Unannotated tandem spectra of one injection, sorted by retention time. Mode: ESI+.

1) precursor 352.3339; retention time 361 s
127.087; 36.2
154.118; 31.9
165.122; 42.3
172.857; 56.2
179.007; 28.7
189.049; 37.6
189.957; 28.3
194.114; 74.2
204.007; 33.7
208.946; 31.2
210.075; 47.7
222.143; 26.9
225.041; 100.0
227.197; 58.1
233.800; 33.3
238.106; 51.6
240.120; 28.0
245.066; 27.2
261.019; 55.6
266.084; 28.0
281.106; 41.2
285.083; 29.0

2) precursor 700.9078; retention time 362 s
133.079; 47.5
145.043; 42.8
177.107; 91.3
200.159; 34.7
205.067; 34.4
221.134; 92.4
222.143; 64.2
233.098; 100.0
239.145; 63.3
243.118; 37.0
283.170; 55.1
287.145; 33.8
300.198; 71.4
327.200; 36.7
331.172; 40.8
371.226; 51.3
375.199; 37.0
415.251; 36.5
432.278; 44.0
691.893; 75.0
692.396; 36.7
692.898; 34.7

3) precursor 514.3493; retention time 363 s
154.117; 53.0
171.144; 100.0
172.128; 26.2
182.149; 19.2
201.120; 19.8
202.952; 23.8
209.971; 36.3
222.141; 21.3
242.131; 20.7
253.074; 33.6
254.083; 20.2
257.088; 22.1
281.961; 32.9
292.187; 21.7
309.212; 28.9
312.842; 19.4
319.002; 19.0
323.232; 41.8
325.249; 30.2
340.257; 24.9
370.913; 19.6
387.163; 22.8

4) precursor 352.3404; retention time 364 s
127.087; 52.1
148.927; 44.2
153.084; 38.9
154.117; 90.5
158.005; 45.3
169.118; 53.2
173.035; 43.7
183.935; 52.1
186.142; 56.3
194.113; 47.9
200.863; 39.5
201.860; 44.2
224.067; 42.6
225.040; 55.8
227.196; 100.0
228.026; 38.4
240.119; 56.8
242.085; 69.5
244.081; 51.1
248.068; 43.2
260.097; 55.8
281.262; 39.5

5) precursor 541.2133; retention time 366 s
115.032; 25.9
125.017; 42.2
133.044; 44.0
171.146; 27.1
177.107; 24.8
187.018; 100.0
195.118; 31.4
199.092; 23.9
211.141; 21.1
222.143; 42.2
227.056; 35.3
233.026; 57.8
243.084; 28.4
253.075; 25.0
255.088; 30.7
265.072; 26.8
269.085; 23.2
272.088; 21.6
289.089; 58.0
307.914; 25.0
323.231; 22.7
341.242; 29.8

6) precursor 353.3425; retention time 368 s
145.009; 40.0
151.000; 31.3
152.100; 45.7
154.116; 40.4
162.977; 30.9
163.971; 31.3
170.113; 100.0
171.112; 32.2
174.949; 32.2
185.022; 33.5
191.904; 40.4
196.896; 51.3
200.160; 32.2
206.895; 31.3
211.140; 40.9
222.058; 33.0
238.107; 31.7
240.123; 38.3
260.096; 33.9
262.092; 35.6
264.026; 31.3
295.191; 37.0

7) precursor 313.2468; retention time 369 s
140.981; 23.4
145.095; 37.7
147.111; 32.0
149.033; 30.6
149.090; 33.7
151.106; 30.3
152.102; 22.6
153.086; 25.1
154.155; 39.4
155.100; 35.7
165.122; 100.0
166.916; 21.1
169.013; 39.7
173.127; 22.3
193.097; 26.0
195.134; 23.4
200.160; 36.0
233.059; 24.9
251.063; 31.4
256.120; 23.1
256.262; 51.7
273.145; 21.4

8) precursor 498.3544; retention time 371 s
140.101; 6.4
154.117; 53.3
155.120; 7.7
157.129; 14.7
171.144; 100.0
172.128; 8.2
172.147; 11.3
225.039; 4.3
277.009; 4.9
288.932; 3.8
292.188; 4.0
293.216; 5.1
302.056; 3.9
304.094; 3.9
305.221; 5.2
307.235; 4.0
309.215; 18.1
311.230; 12.8
323.231; 16.1
324.244; 4.1
325.247; 8.1
327.225; 8.5

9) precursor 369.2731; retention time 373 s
137.091; 15.4
154.118; 23.9
165.121; 18.9
171.144; 100.0
172.129; 35.9
173.076; 23.7
194.111; 18.4
198.145; 29.5
200.160; 68.2
227.123; 68.6
228.127; 15.0
252.937; 15.7
253.997; 17.9
275.960; 14.5
333.250; 34.0
334.236; 20.1
335.200; 17.6
349.221; 14.6
351.263; 72.5
353.212; 15.0
367.172; 72.3
369.275; 81.6

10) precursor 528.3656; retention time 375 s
154.117; 50.9
155.101; 4.0
155.121; 5.5
170.111; 5.1
171.093; 4.0
171.144; 100.0
172.128; 7.8
172.147; 7.9
212.156; 2.7
225.041; 2.3
244.016; 2.3
254.129; 2.5
305.219; 11.5
306.205; 7.7
306.221; 6.0
323.231; 47.4
324.215; 10.6
325.239; 2.7
341.242; 31.7
342.245; 6.1
343.106; 5.4
521.093; 3.1

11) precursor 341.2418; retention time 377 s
154.120; 5.3
155.100; 15.4
172.126; 11.1
173.076; 7.9
178.117; 100.0
179.121; 11.6
189.160; 5.8
200.159; 5.8
204.933; 9.7
217.888; 5.7
225.988; 5.2
226.935; 6.1
240.226; 7.6
250.108; 8.7
254.079; 6.7
263.200; 8.8
293.171; 11.7
294.175; 7.1
303.278; 11.9
337.195; 18.4
338.201; 17.1
339.228; 5.7

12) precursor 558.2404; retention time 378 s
125.020; 19.2
133.044; 65.7
143.028; 38.3
154.116; 16.0
161.039; 67.7
171.143; 38.7
179.050; 25.3
181.081; 100.0
187.018; 28.8
189.106; 34.5
199.091; 47.9
205.030; 21.9
215.014; 16.4
217.103; 20.8
233.025; 33.3
235.114; 52.0
236.116; 18.1
261.093; 24.3
275.107; 15.3
285.055; 17.5
286.086; 16.2
289.088; 62.2

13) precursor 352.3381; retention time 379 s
127.087; 4.8
129.103; 3.4
171.151; 3.0
185.167; 3.6
199.184; 5.2
213.199; 6.1
227.215; 5.5
231.210; 2.9
241.231; 6.4
259.240; 3.7
261.017; 4.6
269.260; 2.8
283.278; 3.2
301.290; 3.2
309.295; 8.0
311.310; 100.0
312.313; 23.1
313.313; 5.2
329.321; 91.0
330.325; 25.8
331.324; 4.5
352.338; 38.2

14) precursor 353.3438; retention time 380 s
127.088; 26.1
129.103; 14.5
171.150; 24.2
185.165; 10.9
199.181; 14.2
212.160; 16.7
213.199; 16.7
225.039; 11.7
227.194; 10.4
227.213; 10.0
231.209; 10.7
241.231; 19.0
249.255; 12.8
269.261; 10.7
273.257; 10.2
281.264; 10.8
287.272; 10.2
309.296; 12.3
311.312; 78.8
312.313; 22.6
329.321; 100.0
330.325; 31.5

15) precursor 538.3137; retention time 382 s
133.079; 41.8
173.076; 100.0
177.109; 48.0
195.118; 47.1
212.159; 40.6
234.142; 34.5
243.117; 38.8
249.094; 36.6
266.080; 34.5
267.086; 56.3
279.139; 52.3
283.174; 34.2
302.058; 35.1
323.170; 32.3
327.201; 37.2
341.242; 63.1
343.134; 33.2
415.194; 45.8
415.999; 42.5
433.204; 31.4
534.355; 32.0
535.350; 47.7

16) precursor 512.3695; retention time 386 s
133.080; 4.2
154.117; 42.3
155.102; 2.7
155.120; 2.4
170.114; 2.9
171.144; 100.0
172.147; 9.7
173.076; 28.8
177.107; 2.2
209.974; 2.4
226.058; 2.4
254.090; 2.3
305.219; 10.0
307.235; 2.2
308.219; 6.6
323.231; 22.1
324.234; 3.3
325.246; 19.6
326.249; 3.7
341.243; 13.0
342.244; 3.6
387.163; 5.0

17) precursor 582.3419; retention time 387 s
133.080; 24.2
173.076; 100.0
177.107; 48.9
195.118; 47.9
199.093; 19.4
217.103; 20.3
221.135; 23.7
239.145; 17.8
243.119; 57.1
249.093; 21.2
261.130; 26.2
271.077; 17.2
277.127; 21.5
279.141; 21.4
283.174; 19.2
305.158; 30.5
323.168; 22.5
327.203; 21.1
371.225; 17.0
375.201; 25.1
405.132; 35.4
415.195; 15.9

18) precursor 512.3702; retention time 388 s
154.117; 50.6
155.121; 5.2
170.112; 2.2
171.144; 100.0
172.128; 2.8
172.147; 8.4
173.076; 8.1
215.972; 2.6
226.060; 2.6
305.221; 7.8
306.202; 5.5
307.237; 2.5
308.217; 3.2
323.231; 13.3
324.233; 3.6
325.246; 19.4
326.250; 4.6
341.242; 9.1
387.164; 2.6

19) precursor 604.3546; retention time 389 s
133.079; 15.1
173.076; 100.0
177.107; 14.8
195.118; 22.2
199.092; 18.9
221.133; 20.1
239.146; 17.3
243.119; 22.9
249.094; 14.1
261.129; 12.9
279.141; 14.0
283.173; 25.1
287.147; 33.3
305.157; 21.4
323.169; 18.3
327.200; 23.0
331.175; 12.8
367.197; 19.4
371.225; 20.8
419.230; 16.7
499.276; 12.6
587.330; 13.9

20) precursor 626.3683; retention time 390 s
133.080; 27.3
155.063; 9.6
173.076; 100.0
174.079; 11.1
177.107; 26.7
195.118; 11.8
217.101; 9.4
221.133; 13.5
239.145; 13.4
243.119; 24.1
249.092; 10.1
261.129; 24.5
283.172; 26.8
287.147; 24.1
305.156; 16.0
327.200; 10.5
331.173; 23.6
367.197; 12.9
371.227; 18.8
415.252; 14.1
419.226; 9.2
536.329; 9.3

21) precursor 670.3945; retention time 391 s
133.080; 22.4
151.090; 9.7
173.076; 100.0
177.107; 28.1
195.118; 10.8
199.091; 12.3
219.118; 10.0
221.134; 9.1
239.144; 15.6
243.119; 14.2
249.094; 8.9
261.129; 10.9
283.173; 14.6
287.146; 12.7
305.157; 19.0
323.168; 13.1
331.172; 11.5
367.195; 11.4
375.200; 19.8
411.219; 9.0
415.252; 9.4
459.223; 8.9

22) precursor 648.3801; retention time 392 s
133.080; 37.0
173.076; 100.0
175.091; 15.2
177.107; 36.3
195.119; 9.6
199.092; 16.1
239.145; 11.6
243.119; 15.8
249.093; 15.7
261.131; 24.9
283.171; 15.0
287.148; 23.1
305.157; 25.3
327.198; 15.4
331.174; 17.9
349.185; 10.3
367.194; 15.3
375.198; 10.1
435.097; 14.6
631.355; 19.0
640.370; 9.2
648.385; 11.2

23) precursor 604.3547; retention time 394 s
133.080; 23.6
173.076; 100.0
174.080; 11.7
177.107; 34.2
217.103; 10.7
221.133; 20.2
249.093; 10.7
261.129; 31.5
265.162; 12.1
287.051; 10.3
305.157; 39.0
349.186; 14.7
353.216; 12.5
357.122; 27.5
403.157; 16.8
405.134; 29.1
435.094; 10.9
477.120; 11.4
499.101; 13.3
587.328; 69.5
588.335; 13.3
604.352; 49.4

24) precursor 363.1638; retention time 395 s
115.034; 6.1
125.018; 14.7
138.098; 4.8
143.028; 12.4
168.893; 6.9
175.143; 4.9
187.019; 100.0
188.023; 5.4
189.956; 10.0
191.832; 9.6
192.833; 5.7
194.937; 5.4
207.970; 8.2
225.039; 4.8
233.025; 16.9
236.035; 5.5
243.083; 14.5
244.086; 5.8
246.095; 6.2
264.263; 5.7
271.121; 5.2
277.214; 5.9

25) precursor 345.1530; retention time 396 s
130.918; 9.4
131.927; 8.7
132.934; 27.3
148.929; 61.2
155.102; 21.5
158.926; 22.4
166.940; 31.8
171.946; 81.6
172.856; 15.1
172.948; 7.9
176.935; 25.7
187.962; 9.4
189.957; 52.5
190.916; 7.8
194.936; 25.8
204.932; 100.0
207.969; 10.3
212.948; 12.1
217.953; 22.3
219.009; 23.7
240.229; 15.1
242.024; 10.1

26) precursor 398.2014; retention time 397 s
125.017; 18.2
143.029; 16.5
161.040; 13.1
169.998; 10.3
171.946; 14.6
187.019; 100.0
188.022; 18.9
189.957; 13.8
199.091; 10.5
205.028; 16.5
211.140; 9.7
233.025; 36.8
243.082; 38.1
251.905; 15.7
258.124; 9.4
258.856; 16.9
269.920; 11.1
271.877; 16.9
275.869; 11.3
289.088; 34.9
290.091; 13.1
307.206; 10.4

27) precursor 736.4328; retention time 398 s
117.012; 5.1
133.080; 12.6
155.065; 2.2
173.075; 100.0
174.079; 10.7
177.108; 10.0
194.111; 2.1
205.067; 2.9
217.103; 2.7
249.093; 13.9
261.131; 4.5
305.157; 3.9
306.161; 2.3

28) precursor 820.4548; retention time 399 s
117.012; 7.4
133.079; 18.7
155.065; 14.0
172.132; 10.1
173.075; 100.0
174.081; 7.9
177.106; 21.4
194.113; 7.3
195.117; 10.5
221.133; 8.5
249.095; 7.8
261.131; 11.9
271.074; 5.9
283.171; 13.3
288.153; 6.2
305.158; 10.7
328.200; 6.2
331.172; 8.7
411.222; 7.5
435.903; 6.0
454.050; 5.7
530.013; 5.8

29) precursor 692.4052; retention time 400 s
117.013; 32.3
133.081; 9.1
150.083; 8.6
171.144; 8.5
173.075; 100.0
174.079; 22.9
185.159; 9.3
194.110; 16.9
195.116; 10.8
236.159; 8.4
245.153; 9.2
262.026; 16.6
305.011; 8.4
310.037; 9.8
338.231; 16.2
380.994; 10.8
395.025; 9.1
405.940; 16.7
435.069; 8.9
445.089; 9.2
507.165; 10.5
568.194; 9.5

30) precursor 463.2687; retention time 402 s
155.067; 15.0
173.076; 100.0
174.079; 28.2
177.105; 28.6
187.017; 14.3
197.105; 16.1
239.144; 25.0
241.132; 27.4
275.886; 16.2
280.897; 20.3
282.278; 17.1
295.023; 16.9
298.902; 19.9
299.147; 32.6
299.902; 15.6
338.189; 45.7
339.190; 18.3
348.891; 14.2
349.182; 16.8
384.197; 14.2
425.222; 15.3
461.127; 22.8

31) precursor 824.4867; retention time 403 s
117.013; 14.4
133.080; 16.4
173.076; 100.0
174.079; 6.1
177.107; 7.2
194.112; 3.8
211.141; 4.4
221.137; 4.8
222.142; 3.9
236.158; 9.6
243.118; 4.7
249.094; 6.3
261.129; 8.3
306.254; 3.8
307.235; 4.0
325.248; 5.7
327.229; 7.7
341.240; 6.1
342.243; 4.6
374.174; 3.9
480.341; 5.4
806.960; 4.2

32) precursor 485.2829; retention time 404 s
173.076; 55.9
175.093; 36.3
194.108; 33.3
221.134; 28.2
226.061; 34.8
227.059; 32.7
240.079; 30.0
241.134; 31.7
254.092; 59.9
264.026; 28.7
283.173; 32.2
310.157; 64.0
311.163; 34.8
328.165; 63.2
329.169; 31.5
368.270; 40.1
369.196; 100.0
370.197; 35.0
387.206; 94.1
387.285; 32.2
445.795; 37.3
465.379; 50.8

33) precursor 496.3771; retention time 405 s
141.122; 3.0
153.133; 6.1
154.117; 58.8
155.120; 6.8
171.144; 100.0
172.127; 3.7
172.146; 14.7
183.028; 4.1
251.985; 4.0
253.045; 2.8
262.028; 4.1
272.027; 3.0
276.888; 2.8
307.236; 5.8
308.069; 3.5
308.220; 10.7
309.220; 2.8
312.129; 2.9
325.246; 32.3
326.253; 5.8
397.199; 2.9
441.808; 3.8

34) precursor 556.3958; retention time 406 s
154.117; 21.9
171.144; 100.0
182.150; 8.4
194.109; 8.7
199.177; 18.7
202.018; 7.9
208.132; 7.5
211.140; 7.3
233.981; 7.1
242.045; 7.9
323.229; 24.4
333.252; 18.1
334.237; 13.9
338.186; 8.7
341.242; 12.3
346.912; 7.1
351.262; 32.5
361.805; 6.9
369.274; 12.9
387.163; 8.9
391.146; 7.4
417.121; 7.0

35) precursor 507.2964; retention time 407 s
172.127; 22.9
194.108; 26.8
215.975; 100.0
235.963; 28.7
268.297; 49.4
325.246; 70.3
338.190; 63.1
339.262; 26.8
341.242; 29.0
349.882; 21.9
356.200; 72.3
385.939; 23.6
397.227; 44.0
415.239; 32.2
420.171; 25.6
435.252; 40.5
445.800; 24.3
449.792; 29.7
450.790; 21.9
467.801; 33.4
504.515; 66.4
505.519; 39.8

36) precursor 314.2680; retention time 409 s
123.111; 61.0
135.110; 55.3
141.121; 100.0
155.103; 59.5
163.107; 49.0
165.018; 49.0
168.979; 51.6
169.012; 52.1
172.128; 73.7
185.888; 70.5
187.107; 50.0
187.864; 56.8
191.036; 47.4
201.934; 45.3
210.076; 45.8
219.170; 55.8
224.089; 51.1
226.213; 47.4
233.869; 47.9
253.091; 45.3
256.259; 65.3
312.322; 75.2

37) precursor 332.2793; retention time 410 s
133.095; 44.9
137.054; 55.1
145.095; 48.3
155.101; 69.3
162.872; 58.5
162.898; 45.5
163.143; 67.6
164.867; 48.9
165.122; 88.6
166.895; 100.0
169.118; 44.3
171.093; 43.8
173.130; 63.1
174.029; 43.2
178.872; 58.5
179.138; 48.3
196.881; 72.7
208.879; 49.4
224.070; 46.0
243.205; 47.2
260.105; 65.9
270.241; 55.1

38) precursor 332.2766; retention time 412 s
121.094; 36.5
137.091; 50.0
147.111; 62.1
149.091; 50.7
149.128; 42.1
153.121; 42.1
154.996; 46.9
159.111; 35.9
166.896; 100.0
168.014; 33.8
170.113; 46.6
170.910; 53.5
172.858; 51.0
185.127; 43.5
186.144; 40.4
191.923; 43.5
210.873; 48.3
215.123; 51.0
217.192; 34.5
227.195; 36.5
261.218; 80.3
270.240; 46.2

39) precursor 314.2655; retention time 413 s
141.952; 20.2
155.101; 24.9
172.128; 49.8
175.142; 19.9
202.946; 34.1
204.987; 20.9
225.040; 25.4
256.260; 37.8
259.202; 20.2
261.217; 55.7
275.196; 19.7
277.213; 100.0
278.216; 40.0
279.229; 73.0
281.245; 22.2
293.208; 21.7
294.216; 27.7
294.238; 30.0
295.225; 47.1
296.220; 21.5
296.255; 33.9
312.326; 25.5

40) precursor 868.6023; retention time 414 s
171.143; 19.6
188.123; 10.5
194.111; 17.9
211.142; 11.6
215.937; 9.1
225.040; 9.2
248.012; 9.9
249.094; 11.7
298.993; 12.2
307.235; 23.4
321.249; 16.7
323.232; 15.7
324.232; 17.1
324.260; 9.5
340.261; 12.7
341.241; 100.0
476.345; 11.8
494.361; 49.6
502.027; 9.2
565.939; 8.8
583.802; 10.0
631.754; 9.5

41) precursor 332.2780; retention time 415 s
121.096; 46.9
123.111; 47.9
133.095; 29.5
135.074; 33.3
135.112; 42.6
136.114; 30.9
139.106; 30.6
145.095; 37.5
149.090; 25.6
149.126; 39.0
151.107; 27.5
155.101; 100.0
163.143; 29.2
167.139; 54.0
169.117; 70.8
170.112; 28.9
181.152; 26.5
183.132; 31.3
233.223; 31.1
243.208; 25.6
261.218; 62.4
279.229; 34.1

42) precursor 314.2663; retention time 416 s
131.924; 54.4
133.095; 72.5
145.011; 46.2
149.091; 52.1
152.102; 49.1
155.103; 100.0
171.113; 48.5
172.129; 69.6
172.855; 49.7
176.916; 51.5
179.930; 41.5
184.925; 38.6
193.972; 38.6
195.135; 52.1
201.159; 58.5
205.078; 42.1
214.944; 56.2
219.170; 69.6
256.262; 84.2
278.244; 77.2
298.093; 38.0
312.323; 71.3

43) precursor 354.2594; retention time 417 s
127.088; 4.5
143.119; 4.1
157.136; 3.7
171.150; 4.2
199.182; 3.4
213.199; 4.5
241.231; 5.7
245.225; 4.1
255.246; 4.3
259.241; 3.6
261.018; 4.4
294.240; 4.3
309.294; 10.4
311.310; 100.0
312.313; 22.8
329.322; 93.1
330.323; 25.5
331.322; 4.1
339.234; 9.2
352.245; 8.6
352.337; 45.9
354.260; 23.2

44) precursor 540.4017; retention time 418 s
142.114; 7.5
154.119; 18.5
155.101; 7.5
171.144; 35.4
172.147; 8.9
182.149; 79.9
195.115; 8.3
198.145; 8.6
199.139; 11.5
199.176; 100.0
200.180; 16.8
214.097; 7.6
225.039; 10.4
325.251; 13.1
333.250; 13.8
336.253; 15.0
337.256; 8.3
351.262; 21.2
352.248; 7.6
353.277; 9.5
369.273; 20.0
370.276; 8.3

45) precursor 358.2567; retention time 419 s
170.112; 47.5
212.161; 19.5
227.057; 37.8
244.035; 20.0
261.018; 18.1
261.218; 32.3
275.197; 44.6
277.214; 28.5
279.228; 31.7
280.261; 24.0
283.173; 17.3
294.241; 45.6
296.258; 38.1
310.234; 20.9
313.310; 17.1
321.221; 42.6
323.240; 17.0
331.325; 18.6
337.220; 20.1
337.293; 18.7
339.233; 100.0
354.262; 21.6

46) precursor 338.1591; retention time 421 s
151.090; 41.9
155.101; 41.9
170.112; 59.2
172.127; 84.8
187.148; 53.6
221.979; 41.3
240.229; 47.2
259.203; 45.3
276.194; 59.7
279.229; 54.4
280.265; 45.1
289.180; 44.5
295.270; 56.0
296.257; 41.9
306.204; 74.1
306.273; 67.7
307.186; 100.0
323.275; 74.7
323.303; 41.6
325.289; 47.2
336.248; 74.7
338.158; 58.9

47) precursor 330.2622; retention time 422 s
121.095; 42.5
133.095; 88.9
135.111; 99.6
139.069; 53.3
139.106; 67.8
147.075; 44.1
147.111; 51.0
149.091; 67.4
149.127; 44.4
151.107; 65.5
153.123; 40.2
155.102; 55.2
161.089; 51.3
163.107; 71.2
172.857; 51.3
179.139; 55.2
183.134; 56.0
186.143; 100.0
187.142; 43.7
198.925; 40.2
216.936; 50.6
242.092; 44.1

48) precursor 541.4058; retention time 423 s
171.143; 6.7
172.128; 7.0
194.111; 10.7
230.244; 11.5
276.231; 6.2
294.242; 10.5
296.256; 8.2
302.914; 9.8
304.912; 6.8
308.221; 8.2
325.246; 93.7
326.252; 9.1
341.241; 49.2
342.245; 17.9
351.264; 5.8
353.278; 87.2
354.280; 24.7
367.293; 8.6
369.274; 100.0
370.277; 39.4
384.283; 5.8
502.129; 7.2

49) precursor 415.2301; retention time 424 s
177.108; 55.1
198.146; 37.4
225.062; 44.6
263.892; 100.0
270.093; 43.9
271.150; 71.8
294.840; 40.3
298.862; 37.1
306.986; 37.4
319.282; 50.8
327.136; 43.9
330.819; 37.7
335.877; 38.4
338.190; 39.4
340.242; 86.2
358.253; 81.3
377.201; 41.3
395.373; 76.1
397.292; 46.6
411.302; 92.5
412.306; 76.1
415.236; 87.5

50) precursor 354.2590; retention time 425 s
127.089; 25.2
133.095; 26.2
135.110; 15.0
145.095; 14.8
157.062; 16.8
173.056; 17.4
183.137; 15.5
191.047; 17.6
198.030; 27.9
199.075; 14.5
224.197; 14.7
225.040; 23.6
227.143; 16.5
235.144; 15.3
238.211; 21.3
241.156; 37.6
245.891; 14.2
256.864; 18.6
275.196; 21.8
352.244; 16.0
352.356; 15.3
354.261; 100.0

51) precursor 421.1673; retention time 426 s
149.018; 56.6
155.101; 30.3
156.956; 30.7
169.012; 30.1
185.009; 32.1
197.043; 26.4
212.032; 26.6
213.888; 46.3
225.040; 95.4
226.047; 68.8
227.054; 25.9
227.123; 22.5
240.061; 32.8
244.058; 35.8
248.011; 39.7
256.061; 100.0
257.066; 24.3
262.025; 47.2
281.123; 24.1
295.193; 23.9
337.083; 25.0
368.189; 60.1

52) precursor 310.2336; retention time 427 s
121.059; 55.3
137.054; 64.6
145.095; 92.0
149.089; 58.6
149.128; 100.0
153.085; 74.7
159.111; 60.6
161.127; 60.0
164.868; 58.0
171.112; 72.7
173.954; 59.3
175.105; 68.7
175.143; 78.0
181.118; 54.0
182.880; 62.6
185.128; 80.7
187.107; 75.3
217.118; 66.7
221.185; 54.7
245.890; 55.3
247.202; 69.3
272.059; 56.0

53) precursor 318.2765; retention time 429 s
203.139; 13.2
219.170; 100.0
220.173; 15.9

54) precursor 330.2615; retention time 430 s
119.080; 52.2
121.096; 63.0
125.090; 41.7
133.096; 37.5
135.112; 42.4
137.090; 42.4
141.086; 42.4
151.107; 44.2
154.997; 35.5
155.102; 100.0
161.091; 47.3
163.107; 44.2
165.122; 32.9
167.101; 49.9
169.117; 64.3
172.858; 68.1
179.140; 44.0
190.869; 42.7
217.191; 39.3
227.197; 51.7
233.222; 35.0
259.203; 37.0

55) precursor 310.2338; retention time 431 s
137.089; 58.8
149.089; 100.0
149.127; 92.3
151.107; 85.3
161.091; 58.3
161.127; 48.2
163.107; 95.3
164.867; 70.6
165.084; 52.3
171.111; 58.3
171.885; 48.2
179.011; 47.7
180.863; 47.1
193.154; 54.7
195.133; 75.9
200.862; 46.5
203.900; 51.8
205.050; 55.3
228.095; 49.4
237.876; 86.5
245.186; 47.1
247.203; 65.3

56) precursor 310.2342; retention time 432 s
170.113; 9.5
247.202; 9.0
249.217; 11.0
259.202; 22.0
261.218; 16.3
265.212; 11.4
267.052; 9.5
273.182; 17.4
275.198; 66.8
276.230; 9.6
277.215; 57.9
278.216; 14.7
279.230; 60.7
291.193; 27.8
292.225; 25.3
293.208; 100.0
294.214; 13.6
294.241; 11.6
295.223; 31.3
296.220; 11.2
308.217; 26.7
310.236; 22.7

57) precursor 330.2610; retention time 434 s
119.080; 25.9
121.095; 69.6
133.096; 48.5
135.074; 27.1
135.112; 34.7
137.089; 30.8
141.086; 49.4
145.095; 33.8
149.034; 28.2
155.101; 100.0
159.113; 27.4
161.090; 28.5
171.111; 30.2
172.856; 84.3
219.205; 45.5
233.222; 33.4
242.094; 32.8
243.207; 33.8
251.234; 58.6
261.218; 87.7
277.216; 36.2
328.319; 28.0

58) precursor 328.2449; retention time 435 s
141.085; 13.9
155.101; 13.9
155.138; 8.9
158.112; 21.9
169.153; 9.1
172.128; 20.1
177.159; 9.3
227.196; 7.7
233.223; 21.6
243.207; 20.5
251.234; 21.2
261.218; 58.3
275.198; 8.1
277.213; 19.9
278.245; 17.2
279.229; 100.0
280.232; 8.2
291.193; 7.2
292.225; 7.8
293.208; 11.7
294.239; 12.0
296.256; 45.9

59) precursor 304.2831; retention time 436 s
133.094; 7.4
155.102; 5.7
172.857; 6.2
192.003; 7.2
193.117; 9.4
194.935; 16.1
204.932; 23.6
216.987; 5.6
217.952; 14.4
218.862; 6.8
242.245; 5.4
262.029; 11.6
264.024; 10.5
273.183; 15.1
280.869; 7.0
288.194; 8.3
289.176; 8.9
290.208; 17.6
291.194; 15.3
301.209; 5.6
302.265; 19.3
304.282; 100.0

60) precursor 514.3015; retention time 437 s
170.110; 27.4
171.143; 32.3
172.128; 30.2
194.110; 28.2
215.973; 77.0
259.962; 29.2
261.219; 29.2
288.249; 100.0
292.224; 32.3
294.240; 72.2
306.205; 30.0
325.245; 50.4
326.231; 32.3
327.200; 32.9
341.243; 32.3
397.224; 51.2
410.214; 39.3
415.236; 43.6
495.376; 28.6
511.251; 25.6
511.425; 35.5
512.399; 25.6

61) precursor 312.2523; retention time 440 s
161.127; 19.5
165.122; 19.7
170.113; 24.0
172.129; 19.3
245.223; 60.1
247.202; 20.3
249.216; 19.9
259.203; 25.2
261.219; 34.3
263.234; 77.3
275.198; 67.2
277.214; 100.0
278.217; 35.4
279.229; 68.8
280.261; 89.8
292.225; 41.2
293.209; 91.7
294.213; 21.5
294.241; 25.5
295.224; 42.0
298.274; 20.5
310.236; 31.2

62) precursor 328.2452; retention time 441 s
121.095; 48.5
125.091; 63.1
131.081; 32.9
133.095; 44.6
141.085; 32.9
149.091; 100.0
151.105; 30.0
153.086; 35.6
155.102; 45.2
167.102; 41.7
169.118; 35.6
170.114; 29.6
172.858; 40.2
179.101; 34.0
190.867; 38.5
193.119; 43.8
209.824; 34.8
217.191; 38.3
227.198; 31.2
277.213; 38.5
279.090; 56.1
280.094; 79.0

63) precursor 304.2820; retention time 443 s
132.937; 20.8
147.074; 34.1
161.978; 20.6
164.868; 30.8
165.085; 19.7
166.927; 24.9
170.955; 17.5
172.127; 22.8
172.856; 100.0
173.866; 36.7
174.871; 15.9
174.926; 17.5
175.106; 19.9
177.050; 19.7
182.877; 36.0
183.027; 24.4
194.936; 16.8
204.932; 36.7
213.049; 19.4
256.260; 34.1
262.028; 16.3
302.266; 18.5

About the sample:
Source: Aspergillus niger
MS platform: impact II
Study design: Aspergillus niger ATCC 1015 was grown in three different media (YPD, AF6 and EG:JM) to compare its metabolite profiles.
Strain: ATCC 1015
Medium: AF6
Study: Aspergillus niger ATCC 1015 in different media
Repository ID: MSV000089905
